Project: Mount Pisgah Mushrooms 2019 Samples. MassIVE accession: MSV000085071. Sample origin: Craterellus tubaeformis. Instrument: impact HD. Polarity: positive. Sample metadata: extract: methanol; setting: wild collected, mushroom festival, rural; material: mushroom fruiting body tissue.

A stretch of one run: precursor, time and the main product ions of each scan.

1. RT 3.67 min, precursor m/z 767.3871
211.0589   133
395.1790   1000
396.1825   234
397.1785   68

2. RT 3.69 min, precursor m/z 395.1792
148.0642   32
196.0353   30
207.0816   228
208.0848   35
211.0590   1000
212.0615   111
213.0557   47
222.1057   41
228.1799   23
303.1446   217
304.1485   42
331.1780   22
332.1857   55
377.1668   147
378.1715   40
395.1788   569

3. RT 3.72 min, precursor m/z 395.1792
140.0833   29
154.1008   81
172.1132   89
207.0819   341
208.0860   51
210.1680   62
211.0593   145
228.1800   1000
229.1832   131
244.1402   61
303.1456   352
304.1483   75
331.1777   56
332.1848   109
360.2458   25
392.2713   109
393.2748   79
395.1784   151

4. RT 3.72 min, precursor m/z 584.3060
328.1812   21
342.1975   40
358.2289   51
360.2087   1000
361.2122   264
362.2136   36
386.2257   175
387.2286   45
402.2195   33
404.2364   634
405.2400   204
406.2420   28
422.2471   90
423.2512   29
522.2660   27
566.2953   107
567.2978   51
584.3054   45

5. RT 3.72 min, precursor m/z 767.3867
207.0823   54
211.0592   103
303.1450   30
331.1780   35
332.1858   64
395.1791   1000
396.1825   245
397.1790   68

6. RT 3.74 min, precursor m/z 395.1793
148.0629   31
196.0346   25
207.0816   233
208.0863   23
211.0591   1000
212.0624   96
213.0559   43
222.1056   23
228.1802   91
244.1399   25
303.1454   190
304.1491   37
331.1782   33
332.1858   42
377.1683   122
392.2723   39
393.2738   25
395.1791   501

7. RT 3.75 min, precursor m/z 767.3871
211.0592   160
395.1794   1000
396.1828   241
397.1796   67

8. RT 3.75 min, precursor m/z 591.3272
125.0717   171
136.0365   196
146.0736   181
147.0214   174
149.0744   292
211.0595   216
215.1212   420
228.1794   346
283.1159   427
291.1833   496
395.1801   1000
396.1845   264
407.2505   500
410.2238   202
411.1457   363
458.2678   204
588.3564   287
589.3449   659

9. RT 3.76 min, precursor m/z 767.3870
207.0816   36
211.0591   122
331.1785   36
332.1856   22
395.1794   1000
396.1827   238
397.1797   66

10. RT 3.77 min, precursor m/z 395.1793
123.0560   33
207.0818   559
208.0854   96
211.0591   1000
212.0620   101
213.0551   43
222.1042   23
228.1797   36
241.0610   26
244.1395   92
303.1458   384
304.1495   63
331.1777   179
332.1845   104
377.1678   85
378.1714   21
393.2668   25
395.1787   586

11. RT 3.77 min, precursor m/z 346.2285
103.0265   35
107.0226   18
130.0405   28
131.0243   26
132.0572   31
144.0577   35
146.0731   18
170.0758   18
172.0920   50
173.0968   16
198.1097   18
242.1386   19
310.2052   17
326.2014   52
328.2176   342
329.2206   80
344.2126   199
346.2284   1000

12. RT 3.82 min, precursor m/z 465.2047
125.0715   76
140.0585   332
156.9885   115
207.0816   200
264.1562   343
265.1597   103
277.0357   103
301.1080   155
305.0333   419
306.0384   98
323.0443   1000
324.0487   185
331.1773   139
419.2963   55
462.2918   263
463.1822   211
463.2934   163
465.2021   173

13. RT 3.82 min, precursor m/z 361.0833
95.0564   41
105.0438   49
149.0725   41
158.1322   50
227.0552   62
231.0475   52
255.0509   155
259.0475   121
273.0633   296
274.0664   54
283.0464   148
284.0515   51
291.0699   34
301.0585   1000
302.0629   203
303.0686   49
304.0482   38
359.2140   59

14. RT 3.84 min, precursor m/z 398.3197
95.0577   34
102.0274   50
126.1034   52
130.0979   61
144.1163   24
158.0964   135
172.1128   28
182.1710   291
183.1750   39
200.1830   656
201.1866   94
228.1803   112
242.1964   137
243.2005   24
340.2747   60
380.3076   32
383.2258   68
398.3194   1000

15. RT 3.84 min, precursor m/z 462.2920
81.0145   37
81.0394   61
83.0189   39
107.0590   32
109.0383   80
122.0460   123
123.0533   30
125.0712   97
127.0506   34
140.0587   1000
141.0617   97
207.0809   43
264.1572   492
265.1603   81
291.1824   51
301.1082   47
331.1772   32
462.2916   481

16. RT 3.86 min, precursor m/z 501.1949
112.0855   267
113.0674   185
114.0765   491
138.0670   234
149.0747   204
154.1119   509
180.0932   793
233.0626   207
274.0946   188
291.1840   188
398.1652   548
440.1746   529
457.2044   1000
458.2002   278
498.3061   376
499.2806   292
499.3063   312
501.1968   350

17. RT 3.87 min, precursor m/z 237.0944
65.0050   28
91.0258   39
93.0062   22
95.0197   24
97.0473   132
105.0063   40
105.0430   36
111.0170   77
111.0645   41
121.0032   1000
122.0079   105
132.0567   29
147.0619   22
165.1186   23
167.1330   422
168.1404   58
181.1508   70
185.0791   29

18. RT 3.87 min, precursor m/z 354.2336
72.0129   8
95.0573   9
167.0534   11
168.0608   43
169.0665   12
182.0776   9
184.1141   30
202.1257   220
203.1290   13
238.1447   47
239.1476   11
266.1407   119
267.1427   22
284.1523   386
285.1554   68
352.2153   9
354.2338   1000

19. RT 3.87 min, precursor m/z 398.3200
168.1166   67
172.1123   51
184.1874   188
200.1833   376
201.1862   65
226.1646   72
228.1801   484
229.1842   66
244.1763   83
324.2776   74
340.2747   48
355.2299   250
380.3083   81
382.3242   867
383.2276   303
383.3274   99
396.2464   75
398.3202   1000

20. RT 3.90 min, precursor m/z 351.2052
105.0431   151
107.0595   17
167.0832   15
200.1465   20
207.0816   750
208.0848   52
241.0602   20
248.0907   22
266.1405   39
284.1528   35
315.1800   32
333.1940   53
349.1916   20
351.2049   1000

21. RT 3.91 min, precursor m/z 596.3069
207.0821   188
228.1790   163
257.1338   267
351.2053   1000
352.2072   259
360.2086   206
390.2205   404
391.2241   165
402.2222   354
404.2379   162
434.2479   747
435.2505   258
436.2610   347
549.3281   203
551.3439   264
552.3474   155
594.3223   166
596.3090   239

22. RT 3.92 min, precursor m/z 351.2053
105.0435   32
167.0836   29
200.1467   20
207.0815   773
208.0855   44
223.0475   17
241.0594   25
251.1658   22
259.0719   20
269.1772   19
297.1723   40
315.1837   37
333.1944   62
349.1894   16
351.2051   1000

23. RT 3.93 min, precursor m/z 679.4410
207.0818   123
349.1896   22
351.2053   1000
352.2087   220
353.2119   33

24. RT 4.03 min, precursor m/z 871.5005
217.0802   127
313.1818   131
339.1618   636
340.1640   197
355.1932   210
503.2877   279
504.2841   135
519.3197   186
521.2985   1000
522.3022   331
537.3323   191
539.3103   183
685.4232   150
703.4323   474
704.4368   220
721.4456   414
722.4495   198
871.4997   461

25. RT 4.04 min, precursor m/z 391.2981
95.0584   112
133.0758   124
149.0745   114
150.0724   124
168.0820   119
176.0885   177
188.0880   139
190.1037   222
196.1514   193
228.1793   429
245.1864   1000
246.1884   202
300.1833   207
318.2148   121
319.2520   191
325.0952   131
343.1112   144
389.2385   115

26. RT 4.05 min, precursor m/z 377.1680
117.0052   52
153.0122   34
173.0743   35
185.0750   32
199.0895   51
228.1819   10
232.0914   46
245.0988   15
255.1578   27
271.1163   76
272.1236   24
285.1333   108
286.1359   19
313.1658   20
314.1721   22
325.0966   10
362.1433   33
377.1675   1000

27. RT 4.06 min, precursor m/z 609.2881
112.9955   21
161.0376   32
185.0221   79
275.0608   480
276.0649   60
287.0414   42
317.2010   27
318.2047   24
357.1955   1000
358.1981   256
359.2007   32
377.1671   36
606.3699   21
607.3412   25
607.3787   21
609.2852   76

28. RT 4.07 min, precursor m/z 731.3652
377.1681   1000
378.1707   227
378.2541   147
379.1680   57
379.2580   25
407.2467   79
408.2491   22

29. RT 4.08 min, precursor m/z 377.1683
117.0051   47
153.0126   26
173.0739   40
184.1873   28
185.0753   40
199.0919   62
228.1794   33
232.0922   45
250.1266   29
255.1577   24
271.1180   81
272.1226   29
273.1302   15
285.1346   109
286.1389   32
314.1723   32
362.1426   35
377.1678   1000

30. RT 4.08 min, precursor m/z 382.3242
128.1187   70
140.0836   19
154.1006   70
172.1136   84
184.1869   789
185.1898   114
210.1680   43
228.1799   894
229.1835   135
382.3240   1000

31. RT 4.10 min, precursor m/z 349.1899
103.0273   250
105.0434   367
107.0236   219
145.0759   209
151.0773   389
166.1011   371
178.1024   200
184.0525   237
187.0565   623
207.0833   264
219.0854   291
269.1414   274
281.2097   421
315.1437   358
347.1736   791
347.2090   334
347.2655   218
349.1894   1000

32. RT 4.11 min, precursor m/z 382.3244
95.0576   39
114.1012   68
128.1191   65
140.0842   64
154.1006   55
158.0961   47
172.1131   79
184.1870   919
185.1898   123
210.1683   52
220.1164   50
228.1801   1000
229.1830   134
254.1985   67
312.2437   64
330.1962   105
348.2089   61
382.3240   886

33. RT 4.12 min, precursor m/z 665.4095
81.0411   100
109.0385   166
125.0714   375
129.0492   137
147.0941   74
149.0742   98
157.0464   1000
158.0487   104
273.1710   118
291.1825   465
292.1868   133
309.1925   97
345.1598   69
347.1744   107
377.1691   135
415.3228   72
663.3819   76
665.4099   559

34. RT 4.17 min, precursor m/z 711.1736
84.9986   60
115.0129   148
213.0220   1000
214.0260   115
291.1837   68
331.1773   97
333.2679   100
337.1729   125
351.2809   100
355.1830   96
369.2919   54
377.1680   159
399.1523   45
405.2193   184
406.2224   44
409.1956   79
425.1167   241
426.1201   59

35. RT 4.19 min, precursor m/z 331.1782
93.0411   82
95.0577   96
105.0426   118
107.0595   85
123.0903   76
131.0612   79
133.0791   74
143.0601   72
145.0802   98
149.0721   86
151.0882   82
209.0739   84
213.1104   78
271.0756   89
329.1270   78
329.1592   97
329.1947   77
331.1770   1000

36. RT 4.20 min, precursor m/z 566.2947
328.1802   23
342.1970   37
358.2293   46
360.2085   1000
361.2119   275
362.2144   29
386.2255   182
387.2296   58
404.2364   634
405.2395   190
406.2424   27
566.2946   52

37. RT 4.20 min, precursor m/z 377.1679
140.0843   35
154.1009   103
172.1126   107
210.1675   70
228.1797   1000
229.1835   140
377.1664   30

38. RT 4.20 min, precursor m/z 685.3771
274.2612   62
314.1759   61
319.1799   78
331.1772   175
335.2097   647
336.2147   142
347.1762   68
349.1944   60
358.2199   70
373.1918   130
374.1851   421
375.2000   111
377.1679   1000
378.1721   156
622.0269   71
682.4284   97
683.3936   86
683.4454   98

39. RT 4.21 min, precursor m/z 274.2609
70.0338   33
71.0528   6
88.0464   116
89.0487   7
91.0253   15
93.0418   13
102.0638   42
105.0421   15
106.0594   95
107.0586   12
119.0604   9
133.0765   8
145.0786   7
212.2194   11
230.2323   35
256.2495   202
257.2515   28
274.2604   1000

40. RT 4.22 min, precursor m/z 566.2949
137.0369   53
231.1220   38
283.1554   38
301.1678   40
319.1798   60
328.1812   22
342.1973   37
358.2277   36
360.2083   1000
361.2115   279
362.2149   31
386.2246   193
387.2287   58
402.2224   27
404.2362   490
405.2391   149
406.2410   31
566.2958   43

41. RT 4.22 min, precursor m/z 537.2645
140.0210   86
179.0483   39
184.0539   103
193.0657   40
207.0816   233
222.1059   87
237.0951   41
317.1245   48
319.1777   95
331.1783   70
332.1857   61
353.1480   618
354.1504   131
377.1486   134
419.1967   51
421.2128   136
519.2521   60
537.2642   1000

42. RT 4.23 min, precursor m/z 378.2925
149.0735   203
172.1125   40
176.0869   67
188.0881   65
228.1796   399
229.1825   62
254.1763   131
282.1726   380
283.1756   83
300.1841   105
310.1683   180
311.1723   41
314.2004   41
328.1805   154
342.1963   233
343.2000   47
360.2080   1000
361.2115   221

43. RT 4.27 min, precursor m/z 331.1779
93.0414   48
95.0585   63
117.0426   46
119.0236   96
123.0195   76
131.0598   54
133.0760   49
145.0777   47
147.0209   44
161.0729   45
169.0803   54
171.0968   46
173.0754   44
187.0949   45
203.0892   45
313.1679   45
329.1636   73
331.1779   1000

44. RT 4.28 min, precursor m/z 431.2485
105.0437   427
203.1350   397
223.0477   637
226.1653   273
241.0595   849
244.1171   593
247.1296   1000
255.1696   250
259.0702   990
261.2083   258
269.1869   343
272.1713   361
293.1979   512
326.0469   619
327.0544   260
335.2473   235
429.3022   406
431.2485   735

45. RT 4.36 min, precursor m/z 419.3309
105.0419   465
121.0770   109
183.0609   134
209.0426   226
218.1731   1000
219.1767   565
242.1961   257
263.0566   253
264.0601   141
277.0746   201
287.0955   111
292.0984   123
303.0912   131
305.1055   1000
306.1082   147
307.1171   133
375.1884   485
403.1838   279

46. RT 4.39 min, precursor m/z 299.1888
91.0255   50
95.0577   59
105.0430   56
131.0605   91
133.0785   46
143.0601   39
145.0781   1000
146.0825   79
147.0942   62
169.0807   75
183.0978   52
185.1167   38
195.0994   60
197.1144   116
226.1431   52
227.1485   46
284.1636   41
299.1886   256

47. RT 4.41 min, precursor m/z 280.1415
86.0676   34
122.0343   21
163.0177   313
164.0213   28
178.0299   526
179.0346   46
248.1135   1000
249.1154   99

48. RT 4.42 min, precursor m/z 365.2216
167.0856   17
221.0980   831
222.1025   92
363.2069   62
365.2214   1000

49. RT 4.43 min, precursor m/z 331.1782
79.0232   67
91.0266   64
93.0432   97
95.0573   57
105.0418   122
107.0573   64
119.0607   77
121.0761   70
135.0949   99
143.0641   57
145.0795   106
147.0950   59
149.0742   114
163.0879   66
165.1076   58
195.0811   57
273.1723   65
331.1779   1000

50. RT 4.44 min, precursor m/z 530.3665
189.0716   66
221.1007   119
231.0859   66
236.1336   1000
237.1366   122
290.1479   84
313.1544   64
384.2289   85
402.2422   739
403.2452   181
442.2753   94
447.2672   62
494.3434   70
496.3588   394
497.3622   138
512.3549   284
513.3579   101
528.3847   128

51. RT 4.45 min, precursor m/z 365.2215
93.0416   18
95.0564   18
105.0441   22
107.0579   20
149.0768   18
167.0843   26
207.0820   17
221.0977   847
222.1013   70
331.1797   31
363.2049   46
365.2209   1000

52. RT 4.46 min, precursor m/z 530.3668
144.0793   71
160.0756   105
221.1024   57
236.1337   1000
237.1372   153
290.1471   138
402.2403   328
403.2467   92
431.2696   50
442.2752   51
447.2672   228
494.3442   71
496.3616   313
497.3645   99
512.3541   200
513.3589   67
528.3091   89
528.3862   241

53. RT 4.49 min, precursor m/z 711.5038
221.1013   35
228.1803   21
331.1793   21
335.2088   93
336.2113   26
345.1937   20
365.2220   196
366.2248   36
367.2375   1000
368.2410   210
369.2386   28
397.2425   27
402.1128   42
405.2282   21
407.2505   21
708.4329   40
709.4380   90

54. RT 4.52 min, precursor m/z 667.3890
149.0733   113
163.0906   75
223.0484   79
241.0599   158
259.0715   170
291.1837   123
335.2099   242
351.1759   404
352.1797   362
353.1818   91
357.1927   1000
358.1964   165
369.1869   732
370.1902   691
371.1919   139
373.1806   76
449.2305   70
664.4202   207

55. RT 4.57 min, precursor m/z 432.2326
83.0190   26
84.9989   22
91.0256   46
105.0428   21
107.0587   275
108.0628   20
111.0172   37
119.0600   1000
120.0634   122
129.0303   60
133.0411   33
135.0566   672
136.0601   61
147.0429   24
281.1276   20

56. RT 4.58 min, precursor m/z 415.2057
91.0254   46
105.0427   24
107.0585   101
117.0439   21
119.0599   1000
120.0632   97
133.0422   22
135.0564   122

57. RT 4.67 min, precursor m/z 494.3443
144.0786   36
162.0927   29
236.1343   1000
237.1373   121
476.3329   74
477.3363   27
492.3068   31
494.3437   330

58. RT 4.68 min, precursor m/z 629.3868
109.0384   137
149.0738   135
157.0459   205
273.1721   156
291.1833   538
292.1871   91
315.1823   367
316.1854   85
333.1940   179
334.1976   182
335.2094   1000
336.2137   176
337.1654   838
337.2215   83
338.1687   170
339.1842   95
341.1988   120
629.3859   132

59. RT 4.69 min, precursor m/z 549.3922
105.0426   102
155.0639   140
157.0799   104
167.0653   155
171.0963   128
181.0806   112
183.0973   146
195.0998   125
197.1130   148
209.1159   190
221.1167   133
223.1318   156
235.1334   108
237.1499   101
325.2056   109
351.2227   118
531.3782   117
549.3912   1000

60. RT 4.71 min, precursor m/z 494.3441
144.0791   58
236.1340   1000
237.1372   127
476.3328   155
477.3364   53
494.3441   766
